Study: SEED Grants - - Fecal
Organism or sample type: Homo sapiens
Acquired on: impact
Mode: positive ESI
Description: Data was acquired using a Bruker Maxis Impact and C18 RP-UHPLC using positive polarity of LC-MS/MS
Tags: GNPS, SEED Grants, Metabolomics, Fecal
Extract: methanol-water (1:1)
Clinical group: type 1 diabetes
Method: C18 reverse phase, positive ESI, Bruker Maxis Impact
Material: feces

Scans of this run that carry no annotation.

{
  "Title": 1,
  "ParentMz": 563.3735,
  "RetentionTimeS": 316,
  "MZ": [125.096,137.045,150.093,180.103,189.113,227.129,259.147,261.112,323.186,363.213,419.241,420.230,421.228,445.259,447.272,503.301,505.315,521.317,545.320,560.328,561.342,563.374],
  "h": [2,1,1,10,1,2,1,2,2,1,1,1,1,2,3,1,2,1,2,3,30,100]
}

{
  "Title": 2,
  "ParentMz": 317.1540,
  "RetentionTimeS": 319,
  "MZ": [80.050,105.034,120.082,121.089,124.077,134.098,138.092,149.061,150.065,152.039,170.049,180.103,181.107,204.036,206.050,222.045,224.061,225.065,240.056,242.071,243.076,258.067],
  "h": [9,24,6,7,5,3,9,53,6,4,4,100,12,3,22,7,38,5,16,50,4,10]
}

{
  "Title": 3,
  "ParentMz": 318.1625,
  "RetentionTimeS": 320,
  "MZ": [80.050,120.082,121.089,126.092,138.091,162.093,180.103,181.107,206.050,222.045,224.061,225.065,240.056,242.072,243.076,258.067],
  "h": [4,6,6,4,8,4,100,11,19,3,42,4,6,46,5,4]
}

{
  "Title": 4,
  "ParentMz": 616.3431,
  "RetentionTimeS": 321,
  "MZ": [148.074,180.103,181.107,202.086,203.089,305.188,313.154,315.171,316.173,327.170,328.173,349.146,367.157,368.160,456.220,510.231,511.234],
  "h": [13,79,10,57,4,5,5,100,13,31,4,11,20,4,7,12,4]
}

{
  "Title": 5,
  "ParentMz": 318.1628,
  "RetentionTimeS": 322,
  "MZ": [120.081,121.089,137.061,138.093,149.061,180.104,181.107,206.051,222.045,224.061,240.056,242.072,243.077,258.067],
  "h": [5,6,7,9,3,100,10,21,3,35,5,46,5,4]
}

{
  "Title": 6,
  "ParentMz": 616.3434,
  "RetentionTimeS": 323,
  "MZ": [148.075,180.104,181.107,202.086,203.089,305.189,315.171,316.174,327.171,328.175,349.147,367.158,368.160,456.220,510.232,511.236],
  "h": [15,74,9,57,4,4,100,13,30,4,10,18,4,8,11,3]
}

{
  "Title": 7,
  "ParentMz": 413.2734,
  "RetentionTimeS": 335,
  "MZ": [105.070,107.087,109.102,135.120,145.103,147.118,155.012,161.133,215.183,309.264,311.268,355.270,356.272,357.276,392.257,392.757,401.260,401.762,402.263,410.265,411.232,413.273],
  "h": [1,1,1,1,1,1,1,1,1,1,1,2,1,1,1,2,1,2,1,1,1,100]
}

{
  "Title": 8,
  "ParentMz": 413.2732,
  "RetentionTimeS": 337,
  "MZ": [121.101,133.103,145.103,147.119,149.136,161.135,173.137,199.151,213.169,215.182,309.262,310.269,311.272,355.268,356.272,357.281,392.252,392.755,401.260,401.761,411.227,413.273],
  "h": [1,1,1,1,1,1,1,1,1,1,1,1,1,2,1,1,1,1,1,2,1,100]
}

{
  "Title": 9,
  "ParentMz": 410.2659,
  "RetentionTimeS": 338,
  "MZ": [107.087,145.104,147.120,149.135,159.120,161.135,199.152,201.167,213.168,215.184,227.184,245.158,309.264,310.268,319.249,327.273,337.259,355.270,356.274,373.281,392.255,401.260],
  "h": [6,33,11,15,8,8,12,11,11,18,8,10,100,21,9,7,28,80,19,22,9,11]
}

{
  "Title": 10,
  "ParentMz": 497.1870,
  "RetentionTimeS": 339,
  "MZ": [107.087,109.103,129.054,133.088,145.105,149.064,157.087,165.095,233.083,234.087,261.115,277.072,278.077,305.106,375.146,381.102,381.321,382.104,399.334,431.271,495.300,497.187],
  "h": [1,1,3,2,1,1,1,2,23,3,2,8,1,1,2,23,2,5,1,1,2,100]
}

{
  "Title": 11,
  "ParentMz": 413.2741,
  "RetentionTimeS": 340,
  "MZ": [411.259,413.275],
  "h": [100,33]
}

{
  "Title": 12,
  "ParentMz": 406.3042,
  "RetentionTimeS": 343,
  "MZ": [133.104,145.103,147.119,148.125,159.121,161.137,165.133,199.153,201.170,211.154,213.168,229.163,245.159,307.250,325.261,326.264,335.244,353.257,354.260,371.266,372.270,404.255],
  "h": [6,18,40,5,8,6,5,11,5,7,8,5,5,13,100,25,15,31,8,66,17,6]
}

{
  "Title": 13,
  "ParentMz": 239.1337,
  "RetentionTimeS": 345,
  "MZ": [77.040,93.069,95.052,105.036,106.040,107.089,121.030,163.080,179.006,179.067,180.090,189.049,197.014,208.079,215.025],
  "h": [4,4,4,100,4,5,10,23,7,5,6,3,4,11,6]
}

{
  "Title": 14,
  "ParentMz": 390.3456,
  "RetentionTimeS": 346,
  "MZ": [91.056,92.059,93.072,163.039,298.281,299.285,371.218,390.346],
  "h": [41,4,4,2,71,14,2,100]
}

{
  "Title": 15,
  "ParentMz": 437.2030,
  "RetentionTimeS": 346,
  "MZ": [83.087,93.071,99.048,107.087,109.101,119.089,121.103,133.103,135.083,135.119,145.104,147.120,157.105,351.190,353.209,369.204,371.217,372.221,375.256,434.271,435.281,437.203],
  "h": [2,2,2,2,2,2,2,3,2,3,2,2,2,2,5,3,6,2,2,4,54,100]
}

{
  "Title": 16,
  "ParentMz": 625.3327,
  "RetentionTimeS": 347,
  "MZ": [189.118,211.099,227.133,415.247,437.224,438.226,476.002,477.999,540.017,558.030,622.042,622.423,623.043,623.360,625.333],
  "h": [3,8,7,3,32,6,2,4,9,3,76,3,18,5,100]
}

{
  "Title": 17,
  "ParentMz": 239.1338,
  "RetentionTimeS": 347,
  "MZ": [77.042,95.050,95.087,105.036,106.038,121.031,121.104,130.032,163.036,163.080,197.016,208.079,209.083,215.027,217.081],
  "h": [4,7,4,100,11,7,4,7,4,28,9,19,6,10,4]
}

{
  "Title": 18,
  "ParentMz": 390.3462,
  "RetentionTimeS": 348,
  "MZ": [91.056,92.059,93.071,145.104,161.135,187.139,245.150,298.281,299.286,353.205,371.225,390.346],
  "h": [53,5,2,3,3,2,3,78,15,3,4,100]
}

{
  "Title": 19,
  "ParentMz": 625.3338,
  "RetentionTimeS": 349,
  "MZ": [279.239,437.224,455.996,478.002,540.017,558.028,622.043,622.374,623.046,623.357,623.385,625.335],
  "h": [4,8,3,5,14,5,100,4,25,5,5,26]
}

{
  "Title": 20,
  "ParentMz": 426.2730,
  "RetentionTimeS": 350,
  "MZ": [95.086,121.104,123.082,125.099,136.924,147.121,149.101,151.080,154.935,155.015,159.124,165.095,172.947,190.958,211.211,254.254,285.249,286.252,341.141,359.148,371.222,423.281],
  "h": [7,7,5,5,5,5,6,6,5,8,6,6,6,5,5,18,100,20,8,6,7,7]
}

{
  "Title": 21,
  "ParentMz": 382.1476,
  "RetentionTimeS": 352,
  "MZ": [91.056,93.071,95.090,105.072,107.089,109.100,119.089,121.104,123.118,147.119,149.137,159.124,161.137,177.133,179.110,255.215,353.212,379.254,379.341,380.256,380.342,382.147],
  "h": [36,31,57,51,68,36,33,61,45,64,35,34,61,34,34,42,35,50,48,49,33,100]
}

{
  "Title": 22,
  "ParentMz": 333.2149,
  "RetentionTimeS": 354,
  "MZ": [79.056,95.086,105.036,106.039,109.104,147.122,149.064,150.067,151.083,215.025,229.083,247.092,331.197,333.213],
  "h": [3,4,28,4,5,3,100,18,4,3,3,5,17,12]
}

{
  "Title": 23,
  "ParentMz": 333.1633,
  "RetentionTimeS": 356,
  "MZ": [105.037,106.040,149.064,150.068,215.030],
  "h": [32,3,100,13,3]
}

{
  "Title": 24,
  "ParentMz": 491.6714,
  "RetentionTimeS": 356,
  "MZ": [105.037,106.040,149.064,150.068,179.007,197.019,215.030,267.063,285.074,334.108,335.110,345.076,371.092,372.096,389.103,475.121,476.125],
  "h": [41,3,64,7,5,8,10,7,9,100,14,4,14,3,10,34,9]
}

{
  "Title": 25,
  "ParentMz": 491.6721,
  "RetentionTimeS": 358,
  "MZ": [105.037,106.040,149.065,150.068,179.008,197.019,215.030,267.063,285.074,334.108,335.111,345.076,371.093,372.096,389.104,475.123,476.126],
  "h": [43,4,67,7,5,9,11,7,9,100,14,4,15,3,10,34,10]
}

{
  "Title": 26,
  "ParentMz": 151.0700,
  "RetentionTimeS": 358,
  "MZ": [77.041,95.052,105.038,106.042,149.064],
  "h": [25,31,100,11,17]
}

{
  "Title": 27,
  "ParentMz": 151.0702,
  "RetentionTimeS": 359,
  "MZ": [77.041,95.052,105.038,106.041,149.065],
  "h": [25,29,100,11,17]
}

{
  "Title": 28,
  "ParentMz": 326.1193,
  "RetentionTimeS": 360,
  "MZ": [105.037,106.041,149.065,150.068,181.041,199.052,207.057,225.069,303.081],
  "h": [74,6,100,9,5,14,4,9,4]
}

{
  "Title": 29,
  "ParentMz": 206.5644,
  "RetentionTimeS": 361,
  "MZ": [77.042,95.053,105.037,106.040,117.004,160.997,179.008,197.019,198.022,199.054],
  "h": [24,16,97,10,9,26,45,100,6,3]
}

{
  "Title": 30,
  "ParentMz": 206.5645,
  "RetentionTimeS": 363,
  "MZ": [56.970,77.041,84.962,95.051,105.038,106.041,117.007,160.998,169.112,173.054,175.032,179.008,184.014,187.072,197.018,199.049],
  "h": [5,18,7,17,100,8,10,30,4,4,4,47,6,4,76,5]
}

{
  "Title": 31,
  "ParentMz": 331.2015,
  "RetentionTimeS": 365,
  "MZ": [105.037,149.065,150.068,215.114,267.184,285.195],
  "h": [29,100,12,7,4,6]
}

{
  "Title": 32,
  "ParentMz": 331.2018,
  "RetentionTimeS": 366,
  "MZ": [105.037,149.065,150.068,173.066,191.113,197.104,215.114,225.135,229.130,243.146,267.184,285.195],
  "h": [30,100,10,3,4,4,18,6,3,6,9,13]
}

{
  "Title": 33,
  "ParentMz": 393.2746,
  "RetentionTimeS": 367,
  "MZ": [95.089,105.037,147.123,149.066,191.113,215.113,229.082,243.148,247.089,267.183,285.193,286.200,307.179,309.184,331.198,353.185,354.184,371.195,371.218,373.242,391.258,393.275],
  "h": [5,7,5,6,5,10,5,5,5,8,19,6,8,5,10,40,11,4,5,5,24,100]
}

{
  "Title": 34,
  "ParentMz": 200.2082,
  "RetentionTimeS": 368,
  "MZ": [74.064,79.056,83.051,86.064,88.079,102.095,105.043,116.112,130.127,144.142,147.080,156.092,157.074,158.977,165.092,174.985,176.984,183.076,195.001,197.021,200.208],
  "h": [3,3,2,2,12,15,3,3,4,3,3,5,3,3,5,4,4,3,3,3,100]
}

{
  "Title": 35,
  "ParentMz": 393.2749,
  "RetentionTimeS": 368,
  "MZ": [105.037,105.070,109.104,121.105,125.101,133.104,149.066,215.030,231.102,247.096,261.113,267.181,285.195,337.217,353.187,355.228,356.233,371.227,373.240,374.240,391.259,393.273],
  "h": [6,5,5,5,4,8,7,5,5,7,6,5,11,6,12,20,5,6,35,8,30,100]
}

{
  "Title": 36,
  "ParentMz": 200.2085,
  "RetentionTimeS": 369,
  "MZ": [81.073,83.088,88.078,95.090,102.095,116.112,130.127,137.033,143.006,146.996,155.040,156.970,158.976,174.980,185.054,195.000,200.208],
  "h": [4,4,16,5,14,3,5,4,3,3,4,5,4,5,6,5,100]
}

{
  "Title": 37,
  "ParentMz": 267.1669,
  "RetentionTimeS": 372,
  "MZ": [105.074,109.106,121.071,121.106,123.086,125.027,131.088,135.087,158.196,161.006,179.007,197.019,215.031,217.084,243.094,249.156,265.151,267.167],
  "h": [5,3,4,3,4,5,4,4,15,5,4,8,17,5,3,19,8,100]
}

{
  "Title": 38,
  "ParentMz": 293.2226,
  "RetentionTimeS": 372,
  "MZ": [79.058,81.072,95.052,95.090,105.074,107.051,107.089,109.068,109.105,119.092,121.105,131.090,145.107,149.101,151.117,163.119,165.135,177.136,215.031,223.143,291.203,293.222],
  "h": [10,6,52,12,7,7,11,7,9,7,10,9,11,12,100,18,9,9,9,7,5,16]
}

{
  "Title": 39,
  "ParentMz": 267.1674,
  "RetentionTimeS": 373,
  "MZ": [81.072,93.073,105.072,109.105,121.107,156.184,158.197,159.120,179.008,197.023,211.077,215.029,219.063,249.156,265.150,267.166],
  "h": [4,7,3,4,4,3,23,4,6,8,4,12,4,23,3,100]
}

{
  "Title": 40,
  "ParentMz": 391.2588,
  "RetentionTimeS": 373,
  "MZ": [91.057,105.036,125.100,133.106,134.102,135.122,145.107,149.066,163.077,215.069,229.079,233.085,245.076,330.198,333.189,348.210,349.182,355.232,367.189,373.240,389.246,391.261],
  "h": [7,13,7,8,9,7,9,15,7,8,7,22,9,9,7,9,8,7,11,15,28,100]
}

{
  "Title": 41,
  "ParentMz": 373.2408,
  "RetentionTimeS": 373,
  "MZ": [79.059,81.073,95.089,105.037,105.074,119.091,123.049,135.122,137.028,149.066,149.103,149.138,150.069,175.086,229.085,311.203,329.211,355.237,371.198,371.231,371.291,373.246],
  "h": [5,7,4,21,5,4,12,8,7,100,5,6,8,4,6,7,7,6,10,8,59,13]
}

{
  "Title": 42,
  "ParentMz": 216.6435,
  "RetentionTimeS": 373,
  "MZ": [81.071,95.052,105.039,117.004,124.049,133.024,133.058,149.063,155.045,157.023,160.996,171.036,175.036,177.111,179.009,186.117,195.124,197.020,198.023,203.066,207.060,215.032],
  "h": [6,7,61,7,8,6,6,8,7,7,23,8,6,7,47,8,6,76,8,7,7,100]
}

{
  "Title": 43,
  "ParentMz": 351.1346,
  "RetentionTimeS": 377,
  "MZ": [81.073,89.064,109.105,119.090,121.106,133.107,135.122,147.122,149.017,149.066,163.080,165.097,215.031,229.084,233.084,275.166,293.174,294.165,311.198,349.210,349.249,351.135],
  "h": [4,3,4,7,3,3,4,3,4,4,4,15,3,3,3,6,3,3,4,6,4,100]
}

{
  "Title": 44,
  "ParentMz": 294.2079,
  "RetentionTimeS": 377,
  "MZ": [84.018,93.024,93.073,95.052,95.087,98.979,99.022,112.032,112.994,121.038,131.007,149.018,151.119,165.134,167.030,197.022,215.032,223.058,239.141,257.154,275.164,276.166],
  "h": [8,18,9,7,12,7,8,51,15,12,92,96,9,12,40,7,11,54,13,34,100,16]
}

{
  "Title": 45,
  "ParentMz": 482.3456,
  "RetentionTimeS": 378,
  "MZ": [110.063,145.107,147.123,149.138,159.124,161.139,199.157,201.172,213.173,215.187,227.188,245.165,309.271,310.274,319.255,337.266,355.279,356.281,373.289,429.314,447.328,448.339],
  "h": [16,42,11,17,9,9,13,15,7,11,8,7,100,28,8,19,43,15,11,7,7,7]
}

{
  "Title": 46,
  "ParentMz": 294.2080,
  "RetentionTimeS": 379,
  "MZ": [81.072,93.024,95.053,95.087,98.978,99.023,109.105,112.032,112.995,121.038,131.007,145.105,149.018,165.134,167.030,197.020,215.031,223.059,239.142,257.153,275.165,276.167],
  "h": [5,19,5,9,7,7,5,36,6,10,64,5,76,7,34,5,5,33,8,31,100,13]
}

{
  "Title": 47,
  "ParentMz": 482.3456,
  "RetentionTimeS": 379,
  "MZ": [110.065,145.107,147.123,149.139,159.123,161.140,199.156,201.171,213.172,215.188,227.190,309.271,310.273,319.254,337.267,338.271,355.278,356.281,373.288,429.316,448.339,482.345],
  "h": [17,33,8,18,9,8,13,11,7,10,7,100,28,7,20,7,45,14,9,7,7,9]
}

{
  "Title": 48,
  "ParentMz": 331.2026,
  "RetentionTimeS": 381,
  "MZ": [105.038,106.041,119.054,149.066,150.070,163.082,331.203],
  "h": [27,3,16,100,9,17,6]
}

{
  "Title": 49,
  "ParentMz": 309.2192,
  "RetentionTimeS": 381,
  "MZ": [95.090,109.106,123.049,142.166,150.134,165.097,179.114,193.131,194.134,263.212,275.166,292.247,293.176,307.168],
  "h": [3,4,11,3,4,12,6,100,12,3,4,3,5,4]
}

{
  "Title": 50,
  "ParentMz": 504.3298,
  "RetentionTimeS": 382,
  "MZ": [107.090,133.107,147.123,149.065,151.118,233.090,275.162,294.211,319.198,337.288,345.222,347.235,387.229,387.264,483.332,485.357,487.318,501.307,501.353,502.312,502.353,504.329],
  "h": [2,3,3,3,3,4,3,2,2,3,7,3,3,4,3,2,3,11,25,11,14,100]
}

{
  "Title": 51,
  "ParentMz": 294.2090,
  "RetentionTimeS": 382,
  "MZ": [81.074,93.025,95.089,98.979,100.996,109.105,112.034,112.996,131.007,149.019,167.030,223.060,239.141,257.154,258.158,275.166,276.170],
  "h": [3,3,7,5,3,4,13,7,54,61,31,18,13,26,3,100,12]
}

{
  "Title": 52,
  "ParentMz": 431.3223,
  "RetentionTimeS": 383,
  "MZ": [95.089,112.033,121.038,131.007,149.018,167.030,183.183,203.121,212.126,223.059,239.142,257.154,257.223,275.165,276.168,293.177,294.209,294.711,331.194,332.198,349.205,350.209],
  "h": [9,55,15,42,61,31,12,74,18,76,11,26,14,92,12,29,100,41,68,13,72,17]
}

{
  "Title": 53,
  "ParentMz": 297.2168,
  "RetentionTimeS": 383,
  "MZ": [93.024,95.089,112.033,112.996,116.991,131.008,132.010,149.019,150.024,167.030,215.033,223.060,239.142,240.145,257.153,258.159,275.165,276.169,277.171,279.158,293.177,294.181],
  "h": [7,14,14,7,7,58,8,73,9,27,7,17,11,9,29,15,100,40,8,7,24,13]
}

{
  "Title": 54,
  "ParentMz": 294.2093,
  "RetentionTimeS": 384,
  "MZ": [93.024,93.075,95.089,98.979,112.033,112.996,131.007,149.019,167.031,179.151,223.060,239.143,257.154,258.156,275.166,276.170],
  "h": [7,3,5,7,10,9,50,64,32,3,20,11,32,3,100,13]
}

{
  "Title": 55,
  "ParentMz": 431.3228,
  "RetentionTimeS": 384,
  "MZ": [95.090,112.033,121.039,131.007,149.019,167.030,183.182,203.122,212.126,223.059,239.142,257.154,257.223,275.165,276.170,293.177,294.209,294.710,331.194,332.198,349.206,350.208],
  "h": [12,46,12,48,61,31,9,76,19,72,9,26,13,87,12,25,100,39,70,12,65,14]
}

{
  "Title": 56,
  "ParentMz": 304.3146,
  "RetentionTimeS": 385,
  "MZ": [91.058,92.062,105.038,212.247,213.251,275.166,288.209,304.314],
  "h": [94,8,4,100,10,4,6,80]
}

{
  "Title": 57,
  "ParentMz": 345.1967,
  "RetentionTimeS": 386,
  "MZ": [95.089,105.038,109.108,133.041,135.121,137.066,145.016,149.067,158.989,161.038,163.029,163.083,179.009,215.053,233.065,267.075,275.169,289.132,290.136,317.205,343.241,345.197],
  "h": [2,25,3,2,2,2,2,2,2,6,6,18,2,8,13,2,7,53,4,2,10,100]
}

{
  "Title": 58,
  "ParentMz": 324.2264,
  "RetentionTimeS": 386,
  "MZ": [95.091,109.010,109.106,112.034,131.007,137.006,138.010,149.019,155.018,167.030,223.059,257.156,275.165,293.178],
  "h": [3,16,3,4,12,100,4,14,13,7,7,6,25,7]
}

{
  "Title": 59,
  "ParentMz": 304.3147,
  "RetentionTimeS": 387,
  "MZ": [91.058,92.061,212.247,213.251,275.166,288.209,304.314],
  "h": [100,6,90,12,5,4,63]
}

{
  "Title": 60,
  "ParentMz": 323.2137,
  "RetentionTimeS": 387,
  "MZ": [98.988,109.009,131.007,137.006,138.009,138.986,149.019,155.018,156.997,167.094,223.085,257.155,275.165,293.178],
  "h": [6,8,4,100,3,7,7,12,9,4,4,4,16,4]
}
